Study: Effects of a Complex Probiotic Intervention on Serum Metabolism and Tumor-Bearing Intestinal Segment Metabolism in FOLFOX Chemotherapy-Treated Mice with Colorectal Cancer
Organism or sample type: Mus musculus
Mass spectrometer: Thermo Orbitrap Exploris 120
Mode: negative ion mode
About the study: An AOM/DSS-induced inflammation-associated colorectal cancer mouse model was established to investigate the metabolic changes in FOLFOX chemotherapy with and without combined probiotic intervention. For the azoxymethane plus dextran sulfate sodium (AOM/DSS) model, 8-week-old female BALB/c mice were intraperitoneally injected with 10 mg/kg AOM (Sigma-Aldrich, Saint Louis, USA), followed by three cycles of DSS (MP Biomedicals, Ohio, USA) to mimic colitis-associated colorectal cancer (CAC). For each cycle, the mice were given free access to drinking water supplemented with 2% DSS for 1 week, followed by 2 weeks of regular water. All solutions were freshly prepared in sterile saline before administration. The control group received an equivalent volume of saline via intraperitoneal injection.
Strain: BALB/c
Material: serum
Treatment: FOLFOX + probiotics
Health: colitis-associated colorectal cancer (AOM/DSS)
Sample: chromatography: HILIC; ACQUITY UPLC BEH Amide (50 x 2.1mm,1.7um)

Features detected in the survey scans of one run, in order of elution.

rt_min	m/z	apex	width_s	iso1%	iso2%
1.22	197.972	3.6e5	19	-	-
1.22	225.993	2.4e5	11	-	-
1.22	497.657	2.4e5	7	-	-
1.22	261.018	2.2e5	11	-	-
1.22	355.983	1.8e5	30	-	-
1.22	559.154	1.7e5	7	-	-
1.22	164.839	1.6e5	13	-	-
1.22	228.027	1.5e5	13	-	-
1.22	765.335	1.5e5	8	-	-
1.22	301.981	1.5e5	20	-	-
1.22	804.664	1.4e5	8	-	-
1.22	607.285	1.4e5	4	-	-
1.22	876.667	1.4e5	10	-	-
1.22	196.001	1.3e5	10	-	-
1.22	106.922	1.3e5	21	-	-
1.22	231.027	1.2e5	9	-	-
1.22	300.188	1.0e5	16	-	-
1.22	230.997	9.8e4	4	-	-
1.23	148.028	1.4e6	6	-	-
1.23	140.975	9.1e5	32	-	-
1.23	142.972	9.1e5	32	-	-
1.23	838.669	7.6e5	30	20	35
1.23	150.025	5.0e5	6	-	-
1.23	802.668	3.0e5	21	-	-
1.23	785.665	2.6e5	30	-	-
1.23	927.006	2.5e5	31	-	-
1.23	834.009	2.3e5	9	-	-
1.23	658.663	2.1e5	29	-	-
1.23	1048.017	2.0e5	30	-	-
1.23	552.657	2.0e5	20	-	-
1.23	981.007	1.9e5	19	-	-
1.23	135.894	1.8e5	14	-	-
1.23	500.321	1.8e5	6	-	-
1.23	199.000	1.8e5	7	-	-
1.23	327.252	1.7e5	7	-	-
1.23	841.995	1.7e5	16	-	-
1.23	1053.673	1.7e5	8	-	-
1.23	496.992	1.7e5	23	-	-
1.23	134.865	1.6e5	36	-	-
1.23	517.987	1.5e5	20	-	-
1.23	1017.008	1.5e5	17	-	-
1.23	184.004	1.5e5	5	-	-
1.23	781.671	1.5e5	23	-	-
1.23	623.993	1.5e5	13	-	-
1.23	198.016	1.2e5	5	-	-
1.23	188.019	1.1e5	21	-	-
1.25	215.013	1.6e6	7	-	-
1.25	202.107	7.0e5	6	-	-
1.25	837.337	6.8e5	31	26	68
1.25	694.664	5.1e5	21	-	-
1.25	136.891	4.6e5	14	-	-
1.25	217.011	3.5e5	5	-	-
1.25	112.051	3.4e5	7	-	-
1.25	498.988	3.1e5	19	-	-
1.25	303.011	2.6e5	14	-	-
1.25	927.672	2.1e5	30	-	-
1.25	946.671	1.8e5	29	-	-
1.25	551.991	1.7e5	29	-	-
1.25	354.984	1.6e5	18	-	-
1.25	211.000	1.3e5	4	-	-
1.25	782.004	1.0e5	5	-	-
1.25	851.655	9.4e4	9	-	-
1.26	838.002	1.0e6	31	-	-
1.26	836.672	6.9e5	26	37	-
1.26	695.330	5.3e5	21	-	-
1.26	695.995	4.0e5	28	-	-
1.26	144.969	3.4e5	32	-	-
1.26	801.336	3.3e5	8	-	-
1.26	834.675	2.5e5	20	-	-
1.26	641.661	2.2e5	10	-	-
1.26	125.990	2.1e5	21	-	-
1.26	820.335	2.0e5	27	-	-
1.26	640.995	2.0e5	22	-	-
1.26	516.656	1.9e5	17	-	-
1.26	464.984	1.7e5	13	-	-
1.26	606.326	1.7e5	16	-	-
1.26	678.328	1.5e5	6	-	-
1.26	606.991	1.4e5	5	-	-
1.26	799.339	1.4e5	10	-	-
1.26	356.981	1.3e5	18	-	-
1.27	693.998	4.1e5	31	-	-
1.27	1049.348	3.7e5	31	-	-
1.27	784.334	3.0e5	31	-	-
1.27	783.668	2.7e5	30	-	-
1.27	462.987	2.2e5	27	-	-
1.27	925.009	1.8e5	19	-	-
1.27	800.004	1.8e5	26	-	-
1.27	659.329	1.7e5	5	-	-
1.27	553.323	1.6e5	18	-	-
1.27	660.660	1.6e5	16	-	-
1.27	659.054	1.5e5	32	-	-
1.27	1055.005	1.5e5	9	-	-
1.27	517.322	1.4e5	20	-	-
1.27	1159.516	1.4e5	13	-	-
1.27	676.331	1.3e5	27	-	-
1.27	225.023	1.3e5	3	-	-
1.27	818.338	1.3e5	7	-	-
1.27	979.675	1.2e5	17	-	-
1.27	729.334	1.1e5	11	-	-
1.27	159.024	1.1e5	3	-	-
1.27	196.985	1.0e5	19	-	-
1.27	933.752	9.7e4	7	-	-
1.28	836.005	7.5e5	32	-	-
1.28	981.340	4.9e5	30	-	-
1.28	157.027	2.9e5	5	-	-
1.28	498.324	2.3e5	12	-	-
1.28	329.481	2.0e5	31	-	-
1.28	125.946	2.0e5	30	-	-
1.28	800.670	1.9e5	30	-	-
1.28	605.660	1.5e5	15	-	-
1.28	427.652	1.4e5	5	-	-
1.28	623.328	1.3e5	7	-	-
1.28	108.919	1.2e5	18	-	-
1.28	767.996	1.1e5	6	-	-
1.28	639.664	1.1e5	6	-	-
1.29	257.077	7.6e5	6	-	-
1.29	293.053	4.7e5	5	-	-
1.29	1016.676	4.6e5	31	-	-
1.29	87.972	4.3e5	32	-	-
1.29	696.661	3.6e5	28	-	-
1.29	872.006	2.9e5	27	-	-
1.29	499.654	2.4e5	11	-	-
1.29	977.346	2.4e5	29	-	-
1.29	123.949	2.0e5	30	-	-
1.29	947.251	1.8e5	13	-	-
1.29	942.759	1.7e5	11	-	-
1.29	514.282	1.6e5	7	-	-
1.29	295.050	1.4e5	4	-	-
1.29	836.339	1.3e5	18	-	-
1.29	819.668	1.1e5	15	-	-
1.30	89.969	3.1e5	20	-	-
1.30	1049.016	2.0e5	30	-	-
1.30	1172.267	1.8e5	27	-	-
1.30	766.001	1.8e5	28	-	-
1.30	640.330	1.5e5	19	-	-
1.30	409.984	1.4e5	15	-	-
1.30	1019.004	1.3e5	12	-	-
1.30	692.001	1.2e5	16	-	-
1.30	292.069	1.1e5	5	-	-
1.30	728.002	1.1e5	9	-	-
1.31	730.999	2.9e5	13	-	-
1.31	182.949	2.5e5	21	-	-
1.31	838.253	1.9e5	13	-	-
1.31	1091.764	1.7e5	3	-	-
1.32	1076.015	2.4e5	23	-	-
1.32	729.500	1.5e5	16	-	-
1.33	947.502	2.9e5	16	-	-
1.33	1035.010	2.8e5	26	-	-
1.33	1031.016	2.3e5	30	-	-
1.33	553.989	1.3e5	7	-	-
1.33	764.668	1.2e5	13	-	-
1.33	1030.351	1.2e5	7	-	-
1.33	819.003	1.1e5	11	-	-
1.33	928.760	1.1e5	7	-	-
1.33	786.497	9.6e4	3	-	-
1.34	1010.262	2.0e5	17	-	-
1.34	1012.012	1.6e5	16	-	-
1.34	1160.514	1.2e5	4	-	-
1.34	1018.338	1.0e5	5	-	-
1.36	1106.013	2.1e5	28	-	-
1.36	642.992	1.1e5	7	-	-
1.37	944.008	8.8e5	31	-	-
1.37	811.537	3.4e5	8	-	-
1.37	731.996	2.3e5	30	41	-
1.37	1017.674	1.6e5	16	-	-
1.37	1055.339	1.5e5	30	-	-
1.37	980.342	1.4e5	15	-	-
1.37	1169.769	1.3e5	7	-	-
1.37	983.002	1.2e5	7	-	-
1.38	229.047	8.5e5	9	-	-
1.38	980.009	5.5e5	30	-	-
1.38	810.537	3.2e5	14	-	-
1.38	231.044	3.0e5	8	-	-
1.38	944.257	2.7e5	29	-	-
1.38	1052.511	2.3e5	11	62	-
1.38	904.755	2.2e5	27	-	-
1.38	1132.015	1.3e5	7	-	-
1.38	1014.348	1.3e5	10	-	-
1.38	984.669	1.0e5	5	-	-
1.39	946.753	2.6e5	29	67	-
1.39	1173.266	1.7e5	24	-	-
1.39	497.299	1.5e5	11	-	-
1.39	1184.019	1.3e5	11	-	-
1.39	865.595	1.3e5	11	-	-
1.39	1157.518	1.2e5	11	-	-
1.39	678.994	1.0e5	7	-	-
1.39	1078.763	1.0e5	4	-	-
1.40	1051.345	5.6e5	31	36	-
1.40	1016.010	4.9e5	30	-	-
1.40	930.759	2.9e5	24	-	-
1.40	1106.512	1.9e5	15	132	-
1.40	892.004	1.8e5	26	-	-
1.40	1103.017	1.6e5	30	-	-
1.40	1015.676	1.4e5	25	-	-
1.40	518.278	1.3e5	9	-	-
1.40	1156.022	1.3e5	7	-	-
1.40	948.501	1.1e5	3	-	-
1.40	236.104	1.1e5	4	-	-
1.41	839.000	4.8e5	32	-	-
1.41	836.505	3.7e5	13	-	-
